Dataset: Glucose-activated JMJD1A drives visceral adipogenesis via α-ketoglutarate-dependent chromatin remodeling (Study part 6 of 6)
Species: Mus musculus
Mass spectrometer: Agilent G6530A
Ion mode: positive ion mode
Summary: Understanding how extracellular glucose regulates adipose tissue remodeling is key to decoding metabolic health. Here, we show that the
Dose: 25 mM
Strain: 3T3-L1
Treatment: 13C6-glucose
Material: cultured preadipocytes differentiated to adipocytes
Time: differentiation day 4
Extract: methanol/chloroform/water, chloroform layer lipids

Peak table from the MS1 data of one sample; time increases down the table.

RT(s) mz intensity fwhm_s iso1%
1062 848.768 3.7e2 24 -
1062 165.074 3.1e2 7 -
1063 810.783 8.4e2 8 53
1063 269.212 5.6e2 13 -
1064 207.161 5.1e2 11 -
1064 551.504 3.7e2 11 53
1064 115.077 3.2e2 21 -
1064 155.067 2.8e2 5 -
1064 284.294 5.1e2 35 -
1064 171.102 2.9e2 9 -
1065 172.148 7.7e2 46 -
1065 249.203 4.8e2 4 -
1065 892.830 4.7e2 13 -
1065 282.276 3.5e2 19 -
1065 340.355 3.3e2 8 -
1066 551.498 4.4e2 7 43
1066 281.214 3.6e2 13 -
1066 347.240 3.1e2 7 -
1066 112.075 3.1e2 38 -
1066 147.066 4.8e2 26 -
1067 241.216 3.2e2 2 -
1067 553.610 3.2e2 8 -
1068 202.146 3.5e2 5 -
1068 577.518 3.3e2 12 -
1068 281.209 3.7e2 7 -
1068 820.760 3.2e2 6 62
1068 893.834 2.9e2 15 73
1069 564.541 1.1e3 14 -
1069 183.089 5.4e2 35 -
1069 237.183 4.4e2 17 -
1069 113.060 2.9e2 10 -
1070 552.604 7.6e2 9 -
1070 127.148 3.0e2 10 -
1070 144.105 2.8e2 9 -
1071 565.549 6.6e2 11 -
1071 838.810 5.6e2 9 -
1071 406.217 4.0e2 66 -
1071 448.291 3.6e2 5 -
1071 910.818 2.8e2 15 -
1072 424.262 6.2e2 96 26
1072 864.822 5.3e2 13 -
1072 435.322 4.6e2 15 -
1072 886.812 3.2e2 3 -
1072 255.232 3.1e2 8 -
1072 918.838 2.9e2 10 68
1074 339.343 6.8e2 18 30
1074 589.556 4.8e2 7 45
1075 111.118 4.2e2 9 -
1075 207.158 3.4e2 4 -
1076 401.289 4.1e2 34 -
1076 448.286 3.4e2 16 -
1076 188.129 7.4e2 42 -
1076 141.112 2.8e2 11 -
1078 130.161 8.5e2 10 -
1078 109.101 4.8e2 15 -
1078 202.143 4.1e2 27 -
1078 124.097 3.3e2 9 -
1078 280.160 5.2e2 14 29
1080 107.071 3.9e2 17 -
1080 226.199 2.9e2 5 -
1080 888.836 3.4e2 7 -
1081 111.090 5.3e2 36 -
1081 419.315 4.2e2 64 -
1081 111.115 3.2e2 7 -
1081 311.309 3.0e2 7 -
1082 255.232 3.4e2 9 -
1083 253.214 4.3e2 9 -
1083 347.246 3.0e2 15 -
1084 388.262 2.8e2 9 -
1084 252.188 1.0e3 27 -
1084 209.201 7.6e2 115 23
1085 472.430 3.2e2 13 -
1086 393.289 7.8e2 124 -
1086 219.175 4.9e2 27 -
1086 255.228 3.6e2 16 -
1086 205.071 2.8e2 10 -
1088 880.830 1.2e3 10 75
1088 339.344 6.8e2 68 -
1088 241.172 4.6e2 22 -
1088 448.288 3.8e2 26 -
1088 114.091 3.6e2 31 -
1088 130.051 3.3e2 6 -
1088 101.066 3.0e2 12 -
1088 320.200 2.9e2 19 -
1088 150.028 4.0e2 7 -
1088 235.167 3.3e2 17 -
1088 139.078 2.8e2 11 -
1089 237.178 2.9e2 7 -
1090 300.250 2.9e2 4 -
1090 437.343 3.6e2 31 -
1090 130.087 2.9e2 30 -
1091 199.170 5.3e2 64 -
1091 171.101 3.4e2 7 -
1091 226.199 2.9e2 22 -
1091 114.108 7.6e2 18 -
1091 297.244 4.5e2 15 -
1091 280.164 3.4e2 4 -
1092 183.086 5.5e2 9 -
1092 165.077 4.0e2 32 -
1092 137.056 3.2e2 3 -
